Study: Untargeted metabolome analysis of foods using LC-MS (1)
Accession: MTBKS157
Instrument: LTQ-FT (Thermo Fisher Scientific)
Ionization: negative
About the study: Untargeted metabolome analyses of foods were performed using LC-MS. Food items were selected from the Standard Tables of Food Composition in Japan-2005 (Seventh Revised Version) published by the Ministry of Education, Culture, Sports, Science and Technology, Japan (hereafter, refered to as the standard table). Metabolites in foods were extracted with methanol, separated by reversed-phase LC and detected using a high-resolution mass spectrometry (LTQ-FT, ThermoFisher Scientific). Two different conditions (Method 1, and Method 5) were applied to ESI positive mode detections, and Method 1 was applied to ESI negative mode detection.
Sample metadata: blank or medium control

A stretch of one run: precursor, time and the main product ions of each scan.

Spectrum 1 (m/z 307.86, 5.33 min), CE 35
- 219.67,"4"
- 262.04,"3"
- 263.88,"100"
- 290.10,"9"

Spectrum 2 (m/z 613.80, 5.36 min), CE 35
- 501.44,"37"
- 523.85,"100"
- 551.95,"6"
- 556.91,"11"
- 569.88,"27"
- 585.34,"5"
- 595.54,"10"
- 599.48,"25"

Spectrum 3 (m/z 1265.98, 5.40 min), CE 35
- 1106.05,"100"
- 1190.85,"4"
- 1242.37,"6"

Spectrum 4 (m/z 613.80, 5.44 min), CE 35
- 456.10,"100"
- 468.13,"12"
- 523.67,"70"
- 551.80,"14"
- 567.70,"100"
- 586.75,"69"
- 590.30,"31"
- 599.28,"51"

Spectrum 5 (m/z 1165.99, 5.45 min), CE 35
- 906.06,"17"
- 1006.09,"100"
- 1119.38,"14"
- 1140.41,"15"

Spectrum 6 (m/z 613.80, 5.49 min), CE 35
- 523.89,"58"
- 549.19,"8"
- 551.71,"16"
- 567.93,"56"
- 581.26,"26"
- 582.44,"10"
- 591.72,"100"

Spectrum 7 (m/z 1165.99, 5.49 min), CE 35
- 905.96,"24"
- 1006.07,"100"

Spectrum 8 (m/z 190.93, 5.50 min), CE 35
- 146.91,"100"

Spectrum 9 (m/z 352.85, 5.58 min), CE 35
- 190.95,"4"
- 219.03,"7"
- 262.90,"100"
- 264.91,"7"
- 307.06,"5"
- 308.84,"11"

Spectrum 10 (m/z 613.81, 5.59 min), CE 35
- 521.90,"15"
- 523.91,"17"
- 557.97,"7"
- 567.77,"100"
- 568.62,"9"
- 569.61,"16"
- 573.77,"6"
- 590.78,"10"

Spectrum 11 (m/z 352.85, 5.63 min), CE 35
- 190.96,"7"
- 262.90,"100"
- 264.83,"8"
- 308.82,"19"

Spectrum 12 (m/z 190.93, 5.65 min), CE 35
- 146.87,"100"

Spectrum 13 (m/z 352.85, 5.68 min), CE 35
- 146.76,"6"
- 190.99,"8"
- 218.83,"7"
- 262.90,"100"
- 264.87,"12"
- 280.81,"4"
- 306.81,"9"
- 308.96,"7"
- 333.99,"3"
- 335.14,"3"

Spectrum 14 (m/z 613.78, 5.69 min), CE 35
- 481.69,"7"
- 495.86,"10"
- 522.84,"34"
- 523.92,"45"
- 539.42,"7"
- 567.64,"100"
- 568.35,"4"
- 569.11,"11"
- 573.85,"10"
- 589.99,"77"
- 590.76,"44"
- 591.65,"15"
- 605.02,"16"
- 613.59,"39"

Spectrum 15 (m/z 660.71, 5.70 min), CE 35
- 262.86,"6"
- 352.94,"100"
- 469.86,"9"
- 494.51,"5"
- 570.70,"39"
- 586.68,"7"
- 598.86,"4"
- 616.12,"12"
- 619.75,"7"
- 637.24,"5"
- 638.16,"17"
- 642.87,"10"

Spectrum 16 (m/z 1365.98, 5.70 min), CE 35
- 1205.69,"79"
- 1315.29,"100"

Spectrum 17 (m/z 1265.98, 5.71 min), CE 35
- 906.22,"8"
- 1005.90,"17"
- 1106.01,"100"
- 1245.60,"6"

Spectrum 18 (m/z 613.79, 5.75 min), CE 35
- 465.95,"35"
- 481.97,"25"
- 523.87,"14"
- 525.96,"42"
- 544.93,"16"
- 567.85,"26"
- 569.76,"50"
- 570.63,"20"
- 582.39,"100"
- 585.51,"13"
- 595.63,"11"

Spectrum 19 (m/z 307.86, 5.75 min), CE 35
- 217.77,"6"
- 219.82,"4"
- 235.69,"3"
- 260.95,"9"
- 263.79,"100"
- 288.98,"6"
- 289.86,"11"

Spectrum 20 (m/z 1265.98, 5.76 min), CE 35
- 906.25,"19"
- 1005.92,"18"
- 1105.92,"100"

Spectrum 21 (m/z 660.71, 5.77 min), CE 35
- 218.95,"19"
- 262.85,"50"
- 352.90,"100"
- 570.65,"26"
- 614.38,"32"
- 615.03,"8"
- 637.05,"18"
- 638.42,"3"
- 645.71,"10"

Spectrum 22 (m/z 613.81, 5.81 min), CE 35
- 507.97,"41"
- 517.35,"27"
- 524.95,"14"
- 538.91,"31"
- 540.67,"26"
- 542.98,"60"
- 549.86,"50"
- 567.76,"39"
- 569.83,"100"
- 570.68,"10"
- 583.82,"23"
- 585.50,"41"
- 590.12,"23"
- 590.83,"20"
- 594.91,"38"
- 595.65,"27"

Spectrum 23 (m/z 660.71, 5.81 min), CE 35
- 191.03,"17"
- 218.89,"5"
- 262.87,"6"
- 352.80,"100"
- 480.98,"6"
- 570.70,"16"
- 596.93,"7"
- 602.84,"5"
- 614.78,"19"
- 624.54,"14"
- 637.19,"9"
- 638.32,"29"
- 642.79,"6"

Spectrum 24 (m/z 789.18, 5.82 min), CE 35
- 640.51,"82"
- 642.70,"25"
- 742.32,"75"
- 743.27,"35"
- 745.30,"35"
- 759.05,"100"
- 765.35,"23"

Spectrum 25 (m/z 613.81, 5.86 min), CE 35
- 306.03,"5"
- 409.22,"7"
- 467.87,"26"
- 477.76,"9"
- 479.84,"10"
- 486.39,"19"
- 497.05,"8"
- 512.96,"5"
- 522.80,"10"
- 526.24,"89"
- 538.55,"11"
- 557.11,"41"
- 567.95,"8"
- 592.26,"100"

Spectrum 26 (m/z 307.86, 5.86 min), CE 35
- 219.93,"4"
- 261.04,"5"
- 263.88,"100"
- 290.13,"6"

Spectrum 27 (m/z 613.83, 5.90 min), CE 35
- 467.81,"25"
- 523.82,"100"
- 537.74,"17"
- 542.51,"46"
- 546.07,"17"
- 550.79,"12"
- 567.64,"10"
- 568.42,"11"
- 569.13,"34"
- 577.01,"38"
- 584.99,"60"
- 586.72,"35"
- 590.88,"22"
- 595.98,"19"
- 599.90,"27"
- 604.82,"29"
- 613.56,"22"

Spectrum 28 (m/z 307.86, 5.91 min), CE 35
- 263.79,"100"
- 282.06,"4"
- 289.96,"3"

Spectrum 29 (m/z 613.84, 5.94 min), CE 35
- 445.01,"23"
- 469.98,"29"
- 497.52,"6"
- 508.89,"24"
- 523.89,"11"
- 526.99,"8"
- 540.12,"10"
- 542.27,"9"
- 567.84,"39"
- 569.86,"76"
- 579.85,"100"
- 595.96,"11"
- 604.78,"8"

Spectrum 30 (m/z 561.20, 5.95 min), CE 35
- 420.81,"76"
- 425.82,"10"
- 497.10,"20"
- 498.80,"32"
- 514.86,"100"
- 515.98,"20"
- 531.66,"47"
- 532.85,"70"
- 542.92,"74"
- 543.95,"87"

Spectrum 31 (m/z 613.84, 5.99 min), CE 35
- 305.69,"28"
- 467.98,"71"
- 479.81,"16"
- 523.97,"12"
- 549.14,"12"
- 558.81,"14"
- 560.34,"19"
- 567.56,"31"
- 590.38,"100"
- 595.37,"14"
- 604.44,"15"
- 605.33,"17"

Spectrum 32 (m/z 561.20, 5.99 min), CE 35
- 408.00,"11"
- 455.79,"7"
- 471.87,"42"
- 472.95,"13"
- 473.67,"8"
- 481.44,"6"
- 489.73,"13"
- 505.82,"17"
- 514.11,"7"
- 515.12,"67"
- 515.90,"26"
- 516.84,"9"
- 517.78,"39"
- 537.87,"7"
- 538.87,"10"
- 542.74,"100"
- 554.59,"11"

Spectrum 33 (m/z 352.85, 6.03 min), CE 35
- 190.90,"6"
- 218.74,"7"
- 262.91,"100"
- 264.85,"4"
- 306.98,"4"
- 308.94,"12"

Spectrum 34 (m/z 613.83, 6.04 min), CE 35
- 340.86,"16"
- 489.79,"27"
- 508.03,"11"
- 520.80,"36"
- 523.58,"34"
- 526.04,"18"
- 567.75,"60"
- 569.37,"17"
- 570.05,"20"
- 570.73,"25"
- 590.85,"100"
- 613.68,"13"

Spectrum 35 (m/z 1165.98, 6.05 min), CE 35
- 1005.94,"100"
- 1006.54,"4"
- 1096.76,"33"

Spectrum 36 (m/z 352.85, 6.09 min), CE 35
- 190.79,"5"
- 218.64,"5"
- 262.86,"100"
- 264.98,"12"
- 306.82,"13"
- 307.49,"3"
- 308.82,"12"
- 334.80,"3"

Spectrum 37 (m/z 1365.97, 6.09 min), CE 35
- 856.68,"100"

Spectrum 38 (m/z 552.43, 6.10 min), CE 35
- 484.66,"12"
- 506.21,"46"
- 507.47,"12"
- 520.49,"14"
- 528.89,"100"
- 529.86,"99"
- 533.78,"15"
- 543.81,"29"

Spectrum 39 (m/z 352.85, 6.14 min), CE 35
- 190.87,"4"
- 218.96,"4"
- 262.88,"100"
- 264.81,"8"
- 308.88,"12"

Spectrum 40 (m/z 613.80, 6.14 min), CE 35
- 180.54,"10"
- 322.84,"9"
- 370.21,"12"
- 468.00,"50"
- 469.77,"27"
- 521.99,"100"
- 523.76,"25"
- 524.53,"17"
- 549.59,"50"
- 567.97,"81"
- 585.69,"12"
- 590.98,"73"
- 594.81,"12"
- 595.86,"23"
- 604.54,"31"
- 613.83,"21"

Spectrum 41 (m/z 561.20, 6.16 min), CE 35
- 470.58,"12"
- 487.12,"8"
- 488.25,"27"
- 489.05,"34"
- 499.75,"100"
- 516.66,"25"
- 523.31,"36"
- 528.28,"24"
- 539.77,"55"
- 542.91,"12"
- 543.72,"9"
- 544.63,"17"
- 551.68,"47"
- 552.69,"52"

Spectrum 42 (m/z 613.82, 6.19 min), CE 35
- 377.80,"5"
- 507.64,"9"
- 511.96,"14"
- 523.97,"100"
- 541.95,"29"
- 552.02,"21"
- 556.80,"19"
- 568.16,"48"
- 570.02,"9"
- 575.64,"35"
- 590.26,"75"
- 591.65,"11"
- 596.09,"11"
- 604.42,"91"

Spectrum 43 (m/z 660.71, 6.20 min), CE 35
- 262.91,"33"
- 313.49,"3"
- 352.93,"100"
- 499.48,"3"
- 532.97,"30"
- 554.87,"7"
- 570.67,"16"
- 598.74,"5"
- 614.86,"13"
- 615.92,"5"
- 638.15,"9"

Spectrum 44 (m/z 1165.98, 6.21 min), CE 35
- 905.96,"19"
- 1006.09,"100"
- 1031.37,"6"
- 1053.23,"16"
- 1142.05,"22"

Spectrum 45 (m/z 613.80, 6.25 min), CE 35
- 306.18,"5"
- 521.98,"31"
- 522.85,"46"
- 525.70,"29"
- 567.93,"73"
- 568.80,"5"
- 577.94,"62"
- 581.96,"26"
- 590.20,"100"
- 604.68,"24"

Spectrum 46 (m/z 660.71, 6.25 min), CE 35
- 190.90,"11"
- 218.89,"44"
- 262.73,"28"
- 352.96,"100"
- 379.84,"10"
- 568.82,"6"
- 589.67,"5"
- 597.96,"8"
- 614.88,"56"
- 615.80,"13"
- 616.89,"11"
- 637.42,"14"
- 642.62,"7"
- 646.92,"8"
- 647.87,"14"
- 651.43,"12"

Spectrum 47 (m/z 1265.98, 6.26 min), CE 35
- 1105.98,"100"

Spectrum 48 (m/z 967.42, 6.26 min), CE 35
- 305.71,"17"
- 920.65,"100"
- 921.47,"26"
- 939.41,"16"
- 944.31,"47"

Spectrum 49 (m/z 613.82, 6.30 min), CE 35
- 385.22,"14"
- 499.03,"30"
- 523.83,"100"
- 525.97,"20"
- 539.94,"34"
- 549.88,"13"
- 567.96,"78"
- 569.81,"66"
- 577.91,"79"
- 581.44,"9"
- 590.15,"15"
- 591.21,"16"
- 596.17,"21"

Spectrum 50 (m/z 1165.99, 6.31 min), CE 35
- 973.60,"14"
- 1005.99,"100"

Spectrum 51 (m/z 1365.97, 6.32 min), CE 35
- 1106.03,"100"

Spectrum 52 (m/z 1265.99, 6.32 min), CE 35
- 1105.92,"100"

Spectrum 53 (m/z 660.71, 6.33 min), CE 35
- 219.13,"5"
- 263.11,"8"
- 352.85,"100"
- 517.69,"45"
- 526.74,"10"
- 542.90,"47"
- 570.65,"36"
- 586.66,"10"
- 606.34,"44"
- 614.64,"30"
- 636.85,"38"
- 642.34,"18"

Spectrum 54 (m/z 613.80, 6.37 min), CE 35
- 508.06,"13"
- 523.95,"22"
- 540.07,"19"
- 557.62,"10"
- 567.89,"27"
- 583.03,"21"
- 590.60,"21"
- 591.30,"100"
- 595.77,"27"
- 604.69,"11"

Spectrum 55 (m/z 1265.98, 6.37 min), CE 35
- 438.36,"37"
- 1105.66,"100"

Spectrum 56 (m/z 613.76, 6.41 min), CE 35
- 437.74,"33"
- 459.72,"14"
- 467.34,"41"
- 468.03,"12"
- 523.95,"17"
- 536.46,"100"
- 552.08,"14"
- 566.87,"21"
- 567.85,"60"
- 568.56,"9"
- 569.88,"54"
- 588.94,"13"
- 590.14,"52"
- 590.89,"16"
- 591.55,"58"

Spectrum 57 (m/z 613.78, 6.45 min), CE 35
- 467.72,"8"
- 469.61,"44"
- 485.47,"41"
- 543.89,"30"
- 567.71,"56"
- 569.23,"13"
- 570.01,"16"
- 571.30,"100"
- 582.94,"89"
- 593.58,"42"
- 595.50,"54"

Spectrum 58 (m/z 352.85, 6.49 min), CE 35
- 146.87,"3"
- 190.89,"9"
- 218.79,"7"
- 262.84,"100"
- 264.93,"17"
- 305.78,"8"
- 306.88,"6"
- 308.94,"9"

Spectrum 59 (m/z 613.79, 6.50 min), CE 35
- 219.69,"13"
- 335.81,"57"
- 484.97,"18"
- 498.21,"41"
- 523.95,"37"
- 525.74,"17"
- 567.01,"52"
- 567.86,"26"
- 569.01,"27"
- 571.71,"100"
- 578.67,"11"
- 585.13,"27"
- 591.36,"11"

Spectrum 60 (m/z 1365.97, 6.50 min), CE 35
- 1264.37,"100"

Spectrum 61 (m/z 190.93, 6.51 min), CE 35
- 146.80,"100"

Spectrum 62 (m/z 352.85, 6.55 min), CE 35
- 190.93,"13"
- 218.88,"6"
- 262.90,"100"
- 264.82,"10"
- 307.08,"5"
- 309.08,"9"

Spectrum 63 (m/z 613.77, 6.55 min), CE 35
- 468.07,"13"
- 469.98,"7"
- 493.64,"12"
- 507.80,"15"
- 523.71,"6"
- 526.03,"15"
- 527.58,"11"
- 542.49,"25"
- 567.61,"100"
- 568.69,"23"
- 569.83,"57"
- 583.59,"34"
- 590.14,"49"
- 596.72,"10"
